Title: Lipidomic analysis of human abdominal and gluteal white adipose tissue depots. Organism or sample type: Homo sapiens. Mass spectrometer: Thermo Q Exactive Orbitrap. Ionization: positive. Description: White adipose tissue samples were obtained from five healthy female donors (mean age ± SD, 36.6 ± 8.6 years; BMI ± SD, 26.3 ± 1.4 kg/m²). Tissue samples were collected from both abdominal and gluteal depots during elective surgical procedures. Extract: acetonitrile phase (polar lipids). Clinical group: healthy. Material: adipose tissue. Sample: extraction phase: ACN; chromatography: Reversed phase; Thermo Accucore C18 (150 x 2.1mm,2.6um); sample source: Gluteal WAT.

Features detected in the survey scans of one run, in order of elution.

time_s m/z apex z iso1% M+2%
1928 684.8046 1.9e5 - - -
1928 285.2431 9.8e4 - - -
1928 453.3990 8.7e4 - - -
1928 271.1158 6.8e4 - - -
1928 307.1903 6.5e4 - - -
1928 660.2923 6.4e4 - - -
1928 456.3178 6.0e4 - - -
1928 341.2329 5.8e4 - - -
1928 897.7984 5.1e4 - - -
1931 709.8263 1.8e5 - - -
1931 698.5940 8.2e4 - - -
1931 295.2125 7.0e4 - - -
1931 335.2566 7.0e4 - - -
1931 363.1720 5.6e4 - - -
1931 481.2849 5.2e4 - - -
1933 349.0608 2.5e5 - - -
1933 750.7950 2.4e5 - - -
1933 268.2124 1.1e5 - - -
1933 1022.7450 8.1e4 - - -
1933 341.0941 5.9e4 - - -
1936 422.8827 5.6e5 - - -
1936 682.8074 2.9e5 - - -
1936 818.7826 1.8e5 - - -
1936 319.2850 1.2e5 - - -
1936 711.8240 7.8e4 - - -
1936 518.8846 7.7e4 - - -
1936 385.1789 6.2e4 - - -
1936 675.4160 5.8e4 - - -
1936 531.4097 5.6e4 - - -
1936 701.7951 5.2e4 - - -
1936 774.2745 5.0e4 - - -
1939 641.8390 2.0e5 - - -
1939 644.4958 1.3e5 - - -
1939 625.8514 1.0e5 - - -
1939 267.1581 8.5e4 - - -
1939 352.9846 8.1e4 - - -
1939 329.3613 6.1e4 - - -
1939 367.2466 5.8e4 - - -
1939 413.2385 5.4e4 - - -
1941 348.9909 2.2e5 - - -
1941 309.2049 2.0e5 - - -
1941 497.4255 8.4e4 - - -
1941 956.7553 8.0e4 - - -
1941 330.2644 6.3e4 - - -
1941 779.8124 6.0e4 - - -
1941 475.4153 5.8e4 - - -
1944 453.3265 1.8e5 - - -
1944 777.8141 1.6e5 - - -
1944 469.3941 1.2e5 - - -
1944 954.7574 1.1e5 - - -
1946 284.9940 1.6e5 - - -
1946 426.2191 8.8e4 - - -
1946 436.8594 7.0e4 - - -
1946 633.8072 6.0e4 - - -
1949 313.2743 3.7e5 - - -
1949 401.2184 1.3e5 - - -
1949 643.8363 8.6e4 - - -
1949 439.1513 8.0e4 - - -
1949 263.1647 6.1e4 - - -
1952 845.8013 1.3e5 - - -
1952 421.8894 1.2e5 - - -
1952 913.7879 1.0e5 - - -
1952 692.9186 8.0e4 - - -
1952 981.7766 7.9e4 - - -
1952 493.1232 7.9e4 - - -
1952 654.8591 6.1e4 - - -
1954 583.8804 5.8e5 - - -
1954 259.1330 5.2e5 - - -
1954 896.7982 5.1e5 - - -
1954 651.8679 4.9e5 - - -
1954 379.9173 4.6e5 - - -
1954 299.1108 4.5e5 1 13 -
1954 964.7859 3.8e5 - - -
1954 787.8426 3.4e5 - - -
1954 626.8459 3.3e5 - - -
1954 332.3318 3.2e5 - - -
1954 340.3581 2.4e5 - - -
1954 417.3463 2.0e5 - - -
1954 350.9878 2.0e5 - - -
1954 311.9297 1.7e5 - - -
1954 342.3738 1.7e5 - - -
1954 966.7859 1.4e5 - - -
1954 1034.7720 1.1e5 - - -
1954 289.1781 1.0e5 - - -
1954 356.3893 8.2e4 - - -
1954 427.2463 7.6e4 - - -
1957 365.1061 4.7e5 - - -
1957 719.8552 4.7e5 - - -
1957 528.9130 4.6e5 - - -
1957 771.3534 4.3e5 - - -
1957 596.9005 4.2e5 - - -
1957 873.3350 4.1e5 - - -
1957 839.3413 4.1e5 - - -
1957 365.2779 3.9e5 - - -
1957 799.8316 3.9e5 - - -
1957 664.8876 3.8e5 - - -
1957 542.9287 3.8e5 - - -
1957 941.3225 3.6e5 - - -
1957 474.9410 3.5e5 - - -
1957 833.8258 3.5e5 - - -
1957 737.3601 3.4e5 - - -
1957 343.2958 3.4e5 1 18 -
1957 867.8190 3.3e5 - - -
1957 907.3288 3.2e5 - - -
1957 1032.7730 3.2e5 - - -
1957 855.8298 3.2e5 - - -
1957 732.8751 3.0e5 - - -
1957 923.8163 3.0e5 - - -
1957 610.9158 3.0e5 - - -
1957 392.9376 3.0e5 - - -
1957 765.8382 2.8e5 - - -
1957 384.2082 2.8e5 - - -
1957 731.8441 2.6e5 - - -
1957 935.8063 2.6e5 - - -
1957 800.8628 2.6e5 - - -
1957 678.9032 2.4e5 - - -
1957 746.8910 2.3e5 - - -
1957 847.3328 2.3e5 - - -
1957 901.8121 2.3e5 - - -
1957 294.2409 2.3e5 - - -
1957 406.9535 2.2e5 - - -
1957 991.8043 2.2e5 - - -
1957 304.1549 2.2e5 - - -
1957 1100.7607 2.1e5 - - -
1957 697.8502 1.9e5 - - -
1957 284.3317 1.9e5 - - -
1957 600.8856 1.9e5 - - -
1957 881.3266 1.8e5 - - -
1957 651.3363 1.7e5 - - -
1957 271.1886 1.6e5 - - -
1957 317.1153 1.5e5 - - -
1957 898.7968 1.5e5 - - -
1957 1059.7914 1.5e5 - - -
1957 814.8771 1.5e5 - - -
1957 457.2769 1.4e5 - - -
1957 479.2629 1.4e5 - - -
1957 261.1108 1.4e5 - - -
1957 623.3052 1.4e5 - - -
1957 1168.7466 1.2e5 - - -
1957 319.2251 8.6e4 - - -
1957 371.3275 7.5e4 - - -
1957 341.2685 6.1e4 - - -
1960 786.8265 5.1e5 - - -
1960 854.8136 4.8e5 - - -
1960 805.3473 3.8e5 - - -
1960 351.1000 3.8e5 1 18 -
1960 880.8209 3.7e5 - - -
1960 922.8005 3.0e5 - - -
1960 812.8329 2.9e5 2 66 -
1960 703.3662 2.8e5 - - -
1960 259.1521 2.6e5 - - -
1960 744.8461 2.4e5 2 63 -
1960 990.7887 2.4e5 - - -
1960 868.8523 2.1e5 - - -
1960 257.1366 1.9e5 - - -
1960 310.9133 1.9e5 - - -
1960 773.8298 1.9e5 - - -
1960 739.8360 1.9e5 - - -
1960 1058.7745 1.9e5 - - -
1960 807.8233 1.9e5 - - -
1960 255.9785 1.8e5 - - -
1960 943.7983 1.7e5 - - -
1960 459.9412 1.7e5 - - -
1960 705.8427 1.7e5 - - -
1960 785.8565 1.3e5 - - -
1960 1011.7860 1.3e5 - - -
1960 315.1785 1.1e5 - - -
1960 261.1313 1.1e5 - - -
1960 271.1525 8.7e4 - - -
1960 808.3254 8.3e4 - - -
1960 305.1581 7.8e4 - - -
1960 301.1630 6.7e4 - - -
1962 776.8089 5.1e5 - - -
1962 272.9451 4.9e5 - - -
1962 844.7963 4.2e5 - - -
1962 408.9205 3.4e5 - - -
1962 399.1789 2.8e5 - - -
1962 980.7706 2.5e5 - - -
1962 340.9324 2.5e5 - - -
1962 1048.7586 2.3e5 - - -
1962 476.9082 2.2e5 - - -
1962 909.8032 1.8e5 - - -
1962 680.8703 1.7e5 - - -
1962 1116.7465 1.5e5 - - -
1962 257.1476 1.5e5 - - -
1962 520.8333 1.3e5 - - -
1962 977.7900 1.1e5 - - -
1962 316.8701 1.1e5 - - -
1962 452.8456 1.1e5 - - -
1962 588.8209 8.2e4 - - -
1965 544.8955 2.0e5 - - -
1965 612.8829 1.8e5 - - -
1965 748.8573 1.2e5 - - -
1965 816.8458 1.2e5 - - -
1965 292.1721 1.1e5 - - -
1965 258.1109 6.9e4 - - -
1968 252.1603 8.7e4 - - -
1968 314.0982 8.3e4 - - -
1968 252.1239 5.8e4 - - -
1968 918.7414 5.5e4 - - -
1968 890.7871 4.9e4 - - -
1968 262.0849 3.9e4 - - -
1971 578.8037 1.5e5 - - -
1971 254.1395 1.1e5 - - -
1971 646.7905 1.1e5 - - -
1971 714.7788 9.1e4 - - -
1971 686.8272 8.3e4 - - -
1971 782.7677 7.3e4 - - -
1971 754.8145 7.0e4 - - -
1971 850.7525 6.4e4 - - -
1971 593.5459 4.1e4 - - -
1971 534.8695 4.1e4 - - -
1971 647.2116 3.8e4 - - -
1971 453.8623 3.5e4 - - -
1971 682.4327 3.2e4 - - -
1971 647.0111 3.1e4 - - -
1971 385.8741 3.0e4 - - -
1971 268.1356 2.6e4 - - -
1973 374.8403 2.3e5 - - -
1973 442.8282 1.9e5 - - -
1973 510.8161 1.7e5 - - -
1973 414.8775 1.6e5 - - -
1973 482.8653 1.3e5 - - -
1973 550.8529 1.3e5 - - -
1973 560.8730 9.9e4 - - -
1973 618.8401 9.6e4 - - -
1973 628.8605 8.1e4 - - -
1973 702.8043 7.2e4 - - -
1973 770.7932 5.1e4 - - -
1973 586.2079 4.6e4 - - -
1973 673.4271 4.5e4 - - -
1973 664.8232 4.0e4 - - -
1973 655.8164 3.8e4 - - -
1973 691.0373 3.5e4 - - -
1973 644.9097 3.4e4 - - -
1973 700.0432 3.4e4 - - -
1973 717.4533 3.2e4 - - -
1973 317.8865 3.1e4 - - -
1973 308.8485 2.9e4 - - -
1973 522.9012 2.8e4 - - -
1973 700.2437 2.7e4 - - -
1976 306.8526 3.4e5 - - -
1976 346.8895 1.7e5 1 18 18
1976 492.8858 1.3e5 - - -
1976 566.8303 1.1e5 - - -
1976 426.8026 8.5e4 - - -
1976 634.8195 7.9e4 - - -
1976 488.8220 7.4e4 - - -
1976 448.7847 6.8e4 - - -
1976 516.7727 6.5e4 - - -
1976 608.3877 6.5e4 - - -
1976 624.7970 5.2e4 - - -
1976 556.8098 5.1e4 - - -
1976 652.7485 4.9e4 - - -
1976 606.8670 4.9e4 - - -
1976 608.2212 4.9e4 3 75 -
1976 682.2323 4.7e4 - - -
1976 708.7617 4.4e4 - - -
1976 593.3792 4.3e4 - - -
1976 615.7262 4.0e4 - - -
1976 615.8934 3.8e4 - - -
1976 656.0167 3.4e4 - - -
1976 571.7002 3.4e4 - - -
1976 717.6533 3.4e4 - - -
1976 708.8485 3.3e4 - - -
1976 743.8696 3.3e4 - - -
1976 638.2059 3.3e4 - - -
1976 726.4589 3.2e4 - - -
1976 674.8546 3.1e4 - - -
1976 390.8144 3.1e4 - - -
1976 717.8547 3.0e4 - - -
1976 578.8710 2.7e4 - - -
1976 726.2587 2.6e4 - - -
1976 815.5127 2.4e4 - - -
1976 391.8306 2.2e4 - - -
1979 284.8708 2.4e5 - - -
1979 278.9017 1.7e5 - - -
1979 498.8426 1.4e5 - - -
1979 352.8460 1.1e5 - - -
1979 420.8346 8.4e4 - - -
1979 504.7993 8.3e4 - - -
1979 572.7869 6.4e4 - - -
1979 322.8266 5.0e4 - - -
1979 622.8968 4.8e4 3 60 -
1979 270.9719 4.7e4 - - -
1979 640.7747 4.5e4 - - -
1979 638.4062 3.8e4 - - -
1979 680.8112 3.7e4 - - -
1979 578.7436 3.7e4 - - -
1979 645.0768 3.2e4 - - -
1979 524.7725 3.1e4 - - -
1979 460.8702 2.9e4 - - -
1979 652.2474 2.9e4 - - -
1979 528.8576 2.8e4 - - -
1979 664.4210 2.8e4 - - -
1979 280.8990 2.8e4 - - -
1979 622.7292 2.8e4 2 105 -
1979 386.9261 2.7e4 - - -
1979 686.7670 2.7e4 - - -
1979 494.7777 2.7e4 - - -
1979 601.2176 2.7e4 - - -
1979 454.9137 2.6e4 - - -
1979 502.7903 2.6e4 - - -
1979 673.8282 2.5e4 - - -
1979 637.4052 2.5e4 - - -
1979 848.2811 2.3e4 - - -
1979 272.2311 2.1e4 - - -
1982 404.8206 1.1e5 - - -
1982 382.8384 9.9e4 - - -
1982 538.8791 5.8e4 - - -
1982 330.8638 4.8e4 - - -
1982 612.8231 4.6e4 - - -
1982 630.4018 3.9e4 - - -
1982 601.0511 3.8e4 - - -
1982 404.8079 3.3e4 - - -
1982 300.8448 3.1e4 - - -
1982 440.8725 2.9e4 - - -
1982 318.9389 2.8e4 - - -
1982 696.7886 2.8e4 - - -
1982 286.8666 2.5e4 - - -
1982 518.4336 2.1e4 - - -
1982 452.7853 1.9e4 - - -
1982 657.5879 1.8e4 - - -
1984 436.8113 1.1e5 - - -
1984 476.8487 8.3e4 - - -
1984 544.8362 5.9e4 - - -
1984 550.7921 4.6e4 - - -
1984 510.7557 4.2e4 - - -
1984 630.2340 3.8e4 - - -
1984 586.3763 3.6e4 - - -
1984 618.7795 3.3e4 - - -
1984 540.7351 3.2e4 - - -
1984 446.8287 3.0e4 - - -
1984 593.8801 2.9e4 - - -
1984 571.5330 2.9e4 - - -
1984 514.8165 2.5e4 - - -
1984 488.7736 2.3e4 - - -
1984 283.1547 2.1e4 - - -
1984 764.7752 2.0e4 - - -
1987 470.8922 8.2e4 - - -
1987 593.7131 4.7e4 - - -
1987 482.8054 4.7e4 - - -
1987 608.0544 3.1e4 - - -
1987 562.7170 2.6e4 - - -
1987 702.7446 2.5e4 - - -
1987 416.8147 2.2e4 - - -
1987 742.7805 2.0e4 - - -
1987 496.7711 1.9e4 - - -
1990 420.7848 6.3e4 - - -
1990 566.7703 5.2e4 - - -
1990 414.8178 4.9e4 - - -
1990 637.5724 4.2e4 - - -
1990 645.2440 3.5e4 - - -
1990 674.7923 3.4e4 - - -
1990 735.2642 3.0e4 - - -
1990 634.7579 2.8e4 - - -
1990 761.4800 2.6e4 - - -
1990 612.7606 2.5e4 - - -
1990 572.7262 2.5e4 - - -
1990 453.8015 2.4e4 - - -
1990 680.7489 2.3e4 - - -
1990 518.7527 2.2e4 - - -
1990 442.7659 2.1e4 - - -
1990 518.4081 2.0e4 - - -
1993 334.9158 1.1e5 1 17 -
1993 402.9038 1.1e5 1 18 -
1993 408.8610 7.1e4 - - -
1993 398.8030 5.7e4 - - -
1993 532.8625 5.0e4 - - -
1993 381.8994 4.3e4 - - -
1993 284.9389 4.2e4 - - -
1993 623.0638 3.7e4 - - -
1993 400.9300 3.2e4 - - -
1993 341.8623 2.9e4 - - -
1993 340.8734 2.6e4 - - -
1993 417.8481 2.5e4 - - -
1993 696.4408 2.4e4 - - -
1993 642.5330 2.1e4 - - -
1993 360.8935 2.0e4 - - -
1993 303.9031 2.0e4 - - -
1993 371.8662 1.8e4 - - -
1993 544.4258 1.7e4 - - -
1995 538.8187 4.9e4 - - -
1995 300.0251 4.7e4 - - -
1995 313.9115 4.2e4 - - -
1995 752.6744 3.1e4 - - -
1995 420.9016 2.8e4 - - -
1995 376.8213 2.8e4 - - -
1995 522.8400 2.3e4 - - -
1995 530.8889 2.3e4 - - -
1995 458.8611 2.2e4 - - -
1995 804.7542 1.9e4 - - -
1995 260.0023 1.8e4 - - -
1998 436.9298 2.1e4 - - -
2001 266.9283 3.8e4 - - -
2001 280.9941 2.8e4 - - -
2001 628.7406 2.7e4 - - -
2001 373.9694 2.5e4 - - -
2001 659.5852 2.5e4 - - -
2001 668.7755 2.1e4 - - -
